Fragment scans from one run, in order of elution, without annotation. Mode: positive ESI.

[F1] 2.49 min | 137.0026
125.0106:12 116.0053:6 108.0120:6 104.0152:35 102.9543:7 100.9802:6 99.0063:8 97.0033:9 95.9994:69 95.0813:5 95.0094:100 86.9922:66 86.0040:25 77.9876:41

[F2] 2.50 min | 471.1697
393.1509:12 376.1460:8 375.1480:15 259.0990:17 231.1003:7 213.0923:6 201.0908:6 191.0705:18 185.0952:11 174.0733:7 161.1056:6 159.0850:9 83.0485:12 79.0197:100

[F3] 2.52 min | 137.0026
125.0113:9 116.0062:14 105.0110:5 104.0146:55 100.9890:6 99.0049:7 97.0034:5 95.9994:51 95.0085:100 87.9963:8 86.9929:46 86.0034:39 77.9880:32 77.9728:5

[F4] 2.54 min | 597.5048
565.9544:8 545.9602:8 537.5005:20 529.5030:9 528.9963:12 528.4954:100 519.4954:29 507.4954:11 472.4915:7 451.4894:11 321.9339:7 172.9934:12 154.9846:11 95.0102:9

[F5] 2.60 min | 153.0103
141.9878:17 141.0183:45 140.9813:42 123.0060:15 118.0110:16 110.0170:44 109.0124:21 100.0047:18 97.0071:100 90.9467:20 88.9900:21 79.0161:20 78.9973:67 74.9305:24

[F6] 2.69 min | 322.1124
309.0327:96 267.0320:37 249.0184:38 237.0130:46 234.9947:39 219.0180:29 195.0012:58 176.9908:49 171.0002:29 153.0099:28 134.9970:33 116.9858:63 98.9756:100 81.0686:48

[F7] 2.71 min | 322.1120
309.0334:100 267.0249:47 249.0167:54 237.0098:62 234.9944:84 219.0175:31 195.0172:59 195.0032:62 177.0070:44 158.9972:47 146.9981:33 116.9873:48 98.9745:84 81.0681:87

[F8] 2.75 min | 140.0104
125.9708:15 124.9603:25 119.0165:32 117.0107:44 110.0105:39 108.9740:25 102.0051:23 101.0026:30 99.0025:100 97.0068:88 90.9853:29 88.9933:30 80.9920:15 78.9971:20

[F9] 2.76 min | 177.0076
147.0073:6 125.0124:14 117.0051:8 116.0066:21 108.9968:10 105.0125:18 104.0145:45 97.0045:12 96.0060:40 95.0091:100 87.9983:6 86.9903:8 86.0032:25 76.9969:6

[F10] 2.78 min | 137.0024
116.0048:37 107.0011:4 104.0151:46 103.9977:9 102.9523:7 95.9994:91 95.0101:99 86.9925:100 86.0210:6 86.0042:25 79.9910:5 77.9877:51 76.9977:7 73.9819:5

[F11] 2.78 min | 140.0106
133.8762:36 124.9995:27 124.9660:20 123.0705:18 115.0190:22 110.0080:45 109.9762:14 101.9921:18 99.0032:100 97.0082:44 90.9873:17 89.9902:17 79.0195:14 78.9966:48

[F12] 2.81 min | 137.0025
120.9568:4 116.0068:15 108.0074:5 105.0051:8 104.0147:48 96.0000:78 95.0087:100 94.9550:3 88.0001:9 87.9290:4 86.9924:82 86.9663:4 86.0034:49 77.9855:14

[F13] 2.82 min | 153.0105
141.9860:20 141.0168:42 140.9802:26 139.0007:36 132.0083:13 123.0088:45 118.0153:46 109.0099:22 108.9945:18 106.9792:17 104.9962:19 97.0101:100 78.9966:44 74.9299:23

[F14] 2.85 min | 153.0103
143.0157:11 141.9924:26 141.0153:36 140.9777:32 123.0110:13 122.9721:12 110.0176:29 109.0118:12 106.9741:12 97.0076:100 90.9491:30 80.0230:12 78.9957:47 74.9303:22

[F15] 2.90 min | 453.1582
375.1438:60 277.1070:50 259.0981:75 241.0880:32 231.1032:34 213.0917:100 203.1076:39 185.0977:88 171.0806:38 157.0636:37 142.0786:43 137.0603:62 129.0688:31 79.0201:60

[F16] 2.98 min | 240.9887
198.9974:26 180.9847:100 170.9966:10 162.9746:60 150.9772:11 140.9983:12 140.0078:13 138.9902:12 134.9862:8 120.9834:28 120.9069:10 102.9695:25 84.9599:94 84.9426:13

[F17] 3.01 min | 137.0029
125.0120:9 120.9653:8 116.0068:17 105.0170:6 104.0153:55 100.9802:4 97.0047:5 95.9988:92 95.0098:100 86.9937:96 86.0034:37 78.9930:5 77.9881:52 76.9958:8

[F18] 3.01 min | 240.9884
198.9963:12 180.9840:46 162.9754:22 159.1209:9 152.9900:7 145.0991:4 138.9903:11 135.1195:5 134.9812:5 121.9959:5 120.9837:16 103.9809:5 102.9700:31 84.9587:100

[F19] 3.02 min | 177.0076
147.0076:11 126.0081:9 125.0111:15 117.0028:15 116.0066:33 105.0140:19 104.0137:52 97.0038:15 96.0059:33 95.0091:100 87.9930:9 86.9964:19 86.0026:23 76.9983:8

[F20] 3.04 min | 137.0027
125.0089:7 116.0064:24 105.9368:4 105.0066:6 104.0135:59 97.0036:8 95.9994:65 95.0996:5 95.0094:100 87.9974:14 86.9934:36 86.0022:35 77.9894:25 76.9980:5

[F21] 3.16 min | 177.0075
147.0060:11 125.0118:13 118.0001:7 117.0046:25 116.0067:22 108.9958:6 105.0123:10 104.0149:53 97.0041:8 96.0054:32 95.0089:100 86.9913:14 86.0036:34 76.9976:7

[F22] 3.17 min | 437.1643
359.1434:14 255.1321:16 251.0435:9 241.0849:14 213.0916:19 187.0527:10 145.1050:13 142.0759:17 135.0777:16 129.0714:13 124.0457:11 107.0857:11 83.0495:35 79.0206:100

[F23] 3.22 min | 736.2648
548.2075:17 533.1866:16 518.7841:18 515.1648:22 457.1173:31 387.1323:49 381.1346:52 377.1724:24 359.1503:55 333.0750:16 257.0310:20 245.1133:19 231.1042:28 83.0494:100

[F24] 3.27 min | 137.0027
126.0009:8 125.0139:21 116.0067:26 104.0162:31 102.0042:8 95.9995:77 95.0098:100 88.0007:25 87.9296:7 86.9920:59 86.0026:34 77.9893:29 76.9983:23 69.9882:6

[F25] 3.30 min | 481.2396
341.0618:67 323.0493:88 281.0399:63 263.0275:100 221.0168:52 207.0024:67 203.0205:41 195.0004:56 189.1653:38 176.9912:64 119.0876:39 107.0872:47 105.0717:40 98.9747:51

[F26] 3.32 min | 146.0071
135.9238:23 134.9189:100 131.0886:21 118.9745:56 117.0581:31 116.9090:44 116.0073:90 106.9162:31 100.9470:61 95.0064:41 89.9044:28 86.9945:83 86.9588:22 77.9876:27

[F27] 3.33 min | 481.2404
323.0479:60 281.0378:69 263.0259:84 215.1805:43 207.0000:43 203.1824:45 195.0001:100 189.1662:47 176.9880:51 149.1315:36 147.1165:43 143.0032:36 134.9821:40 109.1001:34

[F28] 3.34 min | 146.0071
135.9197:23 134.9209:32 117.9203:18 116.9067:44 113.0198:18 104.0152:19 95.9981:59 95.0085:100 90.9503:26 86.9943:46 85.9932:27 85.9360:18 76.9983:20 72.9370:20

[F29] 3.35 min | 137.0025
125.0124:11 117.0218:4 116.0074:12 107.0028:11 104.0144:49 97.0000:10 95.9990:100 95.0082:73 86.9932:68 86.0019:27 85.9780:5 78.9921:3 77.9880:33 76.9979:9

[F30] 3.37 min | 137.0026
125.0129:11 116.0059:15 108.0122:5 106.9978:3 104.0141:54 95.9981:45 95.0096:78 91.9872:3 88.9931:3 86.9930:100 86.0469:5 86.0040:19 77.9873:20

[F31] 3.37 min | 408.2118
297.2572:15 255.0050:72 213.0149:16 203.1672:15 195.0000:70 176.9890:100 172.9977:16 153.0110:31 134.9941:25 116.9870:42 107.0857:20 98.9756:65 95.0850:29 93.0712:27

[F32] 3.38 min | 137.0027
120.0078:3 116.0043:25 108.0099:11 104.0147:50 102.9524:7 100.0056:3 97.0037:8 95.9995:90 95.0087:100 87.9898:4 87.9280:6 86.9919:63 86.0036:37 77.9880:38

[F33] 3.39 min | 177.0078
147.0064:8 146.0094:5 126.0111:9 125.0112:12 117.0039:9 116.0063:19 105.0135:10 104.0141:38 97.0064:11 96.0063:35 95.0092:100 86.9944:14 86.0018:32 77.9891:5

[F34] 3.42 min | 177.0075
147.0055:10 146.0092:6 126.0101:7 117.9987:6 117.0042:15 116.0063:21 105.0134:9 104.0149:43 97.0038:11 96.0070:31 95.0092:100 86.9965:15 86.0038:26 77.9897:8

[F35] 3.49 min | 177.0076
147.0053:8 125.0108:8 118.0003:8 117.0047:5 116.0070:10 105.0139:8 104.0147:39 97.0042:11 96.0063:20 95.0095:100 87.9932:5 87.0012:14 86.0029:23 76.9981:6

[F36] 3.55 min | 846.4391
547.2383:8 437.1994:18 417.2202:13 415.2213:50 281.1353:16 232.9511:11 170.9508:9 136.9778:13 135.0801:58 120.0911:23 119.0858:100 107.0840:12 99.0449:9 83.0510:11

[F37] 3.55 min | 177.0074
147.0067:12 126.0109:5 125.0112:14 118.0022:10 117.0047:15 116.0066:22 105.0120:12 104.0144:42 97.0021:8 96.0053:26 95.0093:100 86.9958:13 86.0034:27 77.9875:5

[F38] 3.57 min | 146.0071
134.9213:72 108.0101:19 104.0159:47 103.8958:12 102.9536:11 100.9439:21 97.0058:11 96.0001:30 95.0074:100 90.9483:14 87.9289:13 86.0028:42 72.9380:34 70.9546:10

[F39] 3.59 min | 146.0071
137.9227:13 136.9171:14 134.9216:20 118.9928:9 118.9059:9 104.0154:39 99.0067:11 96.0060:9 95.0081:100 90.9483:21 86.0037:12 80.9945:9 72.9338:15 71.9088:9

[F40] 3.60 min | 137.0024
120.0031:4 116.0060:11 109.8718:7 104.0146:44 102.9546:5 99.0070:8 97.0048:18 95.9982:66 95.0093:100 86.9923:68 86.0033:36 78.0119:6 77.9860:36 76.9979:9

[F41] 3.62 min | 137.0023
125.0096:12 120.9636:8 118.9591:7 116.0062:30 107.9888:11 104.0142:45 103.9704:6 97.0037:10 95.9987:97 95.0089:80 87.9979:8 86.9929:100 86.0032:35 77.9876:23

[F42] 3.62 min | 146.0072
135.9233:26 124.9912:65 118.9709:18 118.9502:21 118.9080:36 108.9575:40 103.9853:20 99.0032:47 95.9977:51 95.0101:100 88.9673:19 86.9944:86 86.0053:79 77.9877:32

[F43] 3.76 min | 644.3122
611.2172:26 473.1903:24 413.1630:28 311.1676:19 231.0177:37 219.1733:26 201.1633:59 159.1180:46 147.1187:27 145.1014:100 133.1027:72 121.1020:29 119.0872:23 105.0709:59

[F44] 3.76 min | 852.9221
611.2188:27 473.1852:15 439.2115:100 437.1961:34 301.1784:19 231.0195:15 219.1750:25 202.1663:18 201.1644:74 159.1174:34 145.1020:65 133.1012:53 121.0293:16 105.0697:33

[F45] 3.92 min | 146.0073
138.9509:7 134.9206:4 119.9278:7 116.0059:19 105.0103:14 102.9522:7 97.0088:16 95.9984:40 95.1118:9 95.0088:100 86.9933:12 86.9619:8 76.9969:15

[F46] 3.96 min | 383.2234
313.1818:76 295.1712:31 243.1400:27 163.1106:41 163.0763:96 145.0639:36 135.0807:83 121.0634:29 117.0701:45 115.0549:45 107.0861:84 105.0703:25 91.0543:100 79.0532:30

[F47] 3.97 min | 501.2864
383.2248:34 313.1786:73 295.1690:35 255.1378:37 243.1410:27 225.1305:21 163.1161:33 163.0768:100 159.0839:33 149.0981:20 135.0829:29 115.0549:20 107.0860:34 105.0719:30

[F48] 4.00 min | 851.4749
851.4764:100 649.3626:5 594.3281:2 593.3306:7 466.2534:2 465.2520:6 410.2059:2 409.2204:19 391.2131:5 365.2304:1 281.1358:7 226.1108:1 225.1111:25 207.1022:6

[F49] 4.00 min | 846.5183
846.5182:50 811.4920:30 553.2816:23 425.2487:53 387.2435:32 317.2086:41 242.1483:22 241.1438:100 185.1179:57 167.1062:57 143.0709:61 125.0582:27 111.0805:49 93.0702:45

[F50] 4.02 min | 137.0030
125.0113:18 120.9613:13 116.0087:18 108.0086:7 107.9854:11 106.9503:5 104.0146:27 95.9996:27 95.0086:100 91.0545:9 86.9918:33 86.0031:26 78.0148:6 77.9914:10

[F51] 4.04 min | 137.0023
116.0064:24 113.0200:11 110.0605:13 105.0171:5 104.0147:69 102.9569:6 97.0030:13 95.9989:95 95.0090:100 86.9948:78 86.0026:46 78.0147:10 77.9851:36 74.0139:18

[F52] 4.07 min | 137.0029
125.0132:24 117.9764:12 116.0046:14 104.0147:78 97.0050:12 95.9984:73 95.0748:13 95.0099:100 87.9971:17 86.9944:51 86.0033:35 78.0279:20 77.9857:67 72.9930:20

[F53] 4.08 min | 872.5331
872.5391:35 439.2739:22 383.2491:31 273.1700:21 255.1598:100 241.1460:24 199.1333:33 185.1167:35 181.1228:51 167.1079:23 143.0699:28 125.0966:92 125.0611:22 107.0861:32

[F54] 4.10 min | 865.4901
865.4929:100 663.3723:5 607.3492:4 593.3316:5 479.2635:7 423.2369:4 410.2198:3 409.2214:18 405.2251:4 391.2101:5 281.1377:3 226.1115:3 225.1107:26 207.1008:9

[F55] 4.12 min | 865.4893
865.4928:100 663.3735:3 607.3481:7 593.3305:5 479.2649:5 465.2449:5 423.2384:7 409.2197:8 405.2237:3 391.2116:7 281.1366:4 239.1247:7 225.1101:12 207.1002:7

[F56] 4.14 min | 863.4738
863.4780:100 663.3749:5 605.3318:3 591.3182:4 465.2483:4 421.2203:6 407.2056:7 405.2255:6 391.2111:5 281.1365:3 224.1000:4 223.0951:24 221.1144:3 207.1003:5

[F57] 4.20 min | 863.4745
863.4764:100 663.3640:8 607.3618:4 605.3313:4 591.3197:8 479.2592:7 421.2178:4 407.2075:14 406.2385:4 405.2266:5 295.1548:5 285.7927:3 223.0939:34 207.0997:6

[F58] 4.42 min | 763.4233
763.4279:100 732.4075:6 731.4045:7 589.3369:4 580.3220:3 579.3209:7 565.2945:3 406.2257:6 405.2249:13 382.1896:4 381.1913:17 349.1679:4 207.0985:11 197.0788:6

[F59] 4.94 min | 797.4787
379.2118:19 369.2304:50 199.1362:18 199.0955:24 185.1178:78 168.1084:17 167.1072:100 149.0946:15 143.0688:18 125.0968:26 125.0609:26 121.1010:16 111.0807:93 93.0706:24

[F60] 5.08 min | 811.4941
751.4641:16 567.3639:18 383.2545:25 369.2301:63 199.1356:16 185.1194:85 181.1238:24 167.1069:100 143.0704:33 125.0960:43 125.0593:18 121.1007:21 112.0849:14 111.0825:53

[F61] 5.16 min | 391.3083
391.3081:100 353.6563:1 288.7954:1 248.1051:1 172.0887:1 159.0886:1 117.0734:2 115.0538:1 103.0604:1 99.0340:1 97.0488:1 95.0162:3 79.0215:11 77.0016:2

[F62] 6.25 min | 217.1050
217.1065:100 200.0002:11 173.0886:7 170.9950:7 153.9411:7 135.9254:10 126.9767:6 118.9616:4 108.9015:5

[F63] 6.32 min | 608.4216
608.4247:100 603.8607:1 512.4132:1 429.8188:1 423.1674:1 390.2577:1 299.0603:1 273.9897:1 273.1478:2 213.0437:1 209.1514:1 157.1616:1 118.9878:1 70.9496:1

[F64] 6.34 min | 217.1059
217.1065:100 184.9151:5 154.9687:16 143.9342:14 139.9225:7 138.9195:15 137.9262:8 126.9694:5 112.9098:10 80.9501:15 80.9293:13

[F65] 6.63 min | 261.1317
261.1311:100 245.1755:9 238.8820:15 194.0155:18 189.0045:7 180.9935:8 176.0026:7 170.9974:33 160.1095:6 156.9610:10 147.0782:6 124.9382:8 105.0430:8 74.9368:7

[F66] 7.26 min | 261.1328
261.1322:100 245.1578:6 238.0102:7 233.9022:9 196.0020:6 194.0136:6 192.9538:6 189.0960:6 170.9966:13 161.0961:7 133.0662:5 124.0875:5 95.0828:5 91.0299:5

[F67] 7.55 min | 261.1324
261.1310:100 246.8923:4 231.1439:4 189.0898:4 184.0445:6 183.9212:3 170.9909:3 164.1060:3 131.0787:11 124.0841:6 117.0685:5 116.9694:7 115.0952:5 107.0471:5

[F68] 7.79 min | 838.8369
634.8637:5 566.8925:15 498.9037:11 430.9153:58 362.9290:32 294.9386:9 226.9519:100 158.9655:52 90.9768:39

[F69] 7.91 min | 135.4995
119.9260:12 108.9579:14 104.0138:51 100.9397:32 95.9995:32 95.0091:100 90.9471:94 88.9662:15 86.9927:86 86.0032:27 81.0103:11 77.9886:19 73.9384:10 72.9359:60

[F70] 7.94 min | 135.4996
117.9740:9 108.9589:15 104.0120:28 100.9428:10 95.9990:100 95.0085:40 90.9464:21 86.9907:18 78.9807:6 77.9872:15 77.9726:7 72.9361:19 71.0079:6 70.9587:7

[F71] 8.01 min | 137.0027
120.9627:4 116.0069:14 105.0061:4 104.0147:46 99.0050:5 97.0008:8 95.9989:53 95.0091:100 87.9935:5 86.9928:51 86.0032:23 80.0130:3 77.9865:23 76.9968:6

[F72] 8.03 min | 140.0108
124.9651:52 123.9693:11 119.0116:10 117.0104:10 115.0077:14 103.9796:11 101.9945:13 99.0034:50 97.0083:100 95.9920:15 88.9940:10 80.9900:15 79.9834:10 78.9963:20

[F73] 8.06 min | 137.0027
125.0110:5 118.9499:5 116.0060:22 108.0100:9 104.0151:72 97.0016:6 95.9985:83 95.0091:100 87.9968:18 86.9929:84 86.0036:28 78.9926:5 77.9880:34 76.9978:8

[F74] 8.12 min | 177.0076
147.0069:9 126.0103:10 125.0114:16 118.0005:14 117.0034:14 116.0062:22 108.9949:8 105.0107:10 104.0144:40 97.0039:13 96.0064:29 95.0091:100 86.9985:19 86.0030:25

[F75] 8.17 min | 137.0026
120.9627:4 116.0054:16 104.0149:40 101.9990:3 95.9980:60 95.0089:100 87.9929:6 87.9316:4 86.9917:55 86.0034:23 80.0158:4 79.0211:3 77.9893:19 74.0094:4

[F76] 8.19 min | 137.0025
125.0111:12 116.9998:6 116.0070:13 104.0150:32 102.9538:5 97.0037:10 95.9987:69 95.0095:100 87.9910:4 87.9248:7 86.9930:60 86.0035:33 77.9880:15 72.9371:4

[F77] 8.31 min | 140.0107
135.0306:14 125.0022:12 124.9679:22 122.9871:10 119.0134:30 110.0106:19 108.9913:18 101.9902:12 99.0016:56 97.0071:100 90.9888:10 86.0855:10 78.9983:27 78.9862:21

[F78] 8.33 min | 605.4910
575.4877:22 566.9716:10 566.4803:10 546.4968:12 545.9919:20 545.4892:76 433.9445:10 247.9342:10 188.9682:10 172.9526:9 170.9582:100 168.9624:13 155.9357:22 152.9465:59

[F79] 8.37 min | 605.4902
575.4899:18 566.4869:7 565.9667:14 546.4882:8 545.9874:28 545.4889:97 536.4871:16 188.9673:16 173.9457:7 170.9577:100 168.9644:8 155.9326:19 152.9466:59 137.9211:9

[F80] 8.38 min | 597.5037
565.9599:10 545.9661:7 545.4970:6 538.0092:9 537.5127:10 529.5019:10 528.9938:9 528.4969:100 519.9819:9 519.4975:28 507.5143:7 442.4900:9 395.4828:7 323.0044:6

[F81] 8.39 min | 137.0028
116.0043:8 113.0195:8 105.0036:6 104.0146:33 99.0038:9 97.0044:13 95.9988:38 95.0997:7 95.0091:100 86.9930:51 86.0041:24 77.9880:19 76.9972:9 74.0124:7

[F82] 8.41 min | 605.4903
575.4947:17 566.4771:13 565.9612:15 545.9924:27 545.4881:100 536.4835:11 321.9289:14 247.9286:12 188.9698:25 171.9595:12 170.9574:78 155.9355:19 152.9478:81 123.9894:13

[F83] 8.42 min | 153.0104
141.0171:43 140.9797:25 138.9999:12 138.9501:11 123.0077:28 109.0116:20 108.9606:20 104.9955:27 101.0132:28 97.0077:100 90.9472:27 79.0183:9 78.9959:41 72.9363:10

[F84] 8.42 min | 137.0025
117.0998:6 116.0049:23 107.9890:7 104.0123:44 100.0214:7 95.9987:91 95.0092:100 87.9290:7 86.9925:49 86.0038:28 83.9141:6 79.0231:11 77.9867:29 74.0070:8

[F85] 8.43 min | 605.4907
576.0011:11 566.4934:11 565.9621:20 546.4868:26 545.9921:38 545.4886:96 536.4821:18 321.9310:12 247.9286:12 188.9697:25 170.9578:100 155.9339:27 152.9476:68 150.9497:13

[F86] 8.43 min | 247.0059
189.9138:12 187.0025:68 186.9283:42 171.9047:40 168.9917:41 168.9194:20 159.0062:100 153.8953:17 143.9836:18 143.0106:51 140.9946:28 125.0044:22 108.9111:7 90.9019:11

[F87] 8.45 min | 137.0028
125.0116:8 116.0058:27 109.9872:10 104.0135:27 97.0089:8 96.9947:11 95.9983:83 95.0084:70 87.9901:8 86.9927:100 86.0054:36 77.9882:19 76.9991:7 69.9893:7

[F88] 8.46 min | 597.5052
565.9647:11 545.9654:9 545.4920:12 538.0047:7 528.9910:11 528.4995:100 519.4965:28 507.5092:11 498.4867:7 433.9442:7 321.9281:8 247.9329:10 172.9953:8 154.9846:18

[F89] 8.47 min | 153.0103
141.9899:11 141.0130:15 140.9779:24 123.0095:22 118.0154:11 110.0193:18 109.0113:15 108.9875:15 104.9940:13 101.0142:23 100.9417:10 97.0079:100 78.9949:35 72.9364:11

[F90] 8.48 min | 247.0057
189.9158:14 187.0017:88 186.9275:57 171.9079:26 168.9924:17 168.9181:27 159.0065:100 153.8949:22 143.9836:31 143.0117:57 140.9968:41 125.0022:14 108.9146:9 90.9031:15

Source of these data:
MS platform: Maxis II HD Bruker q-TOF
Sample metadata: run type: standard
Dataset: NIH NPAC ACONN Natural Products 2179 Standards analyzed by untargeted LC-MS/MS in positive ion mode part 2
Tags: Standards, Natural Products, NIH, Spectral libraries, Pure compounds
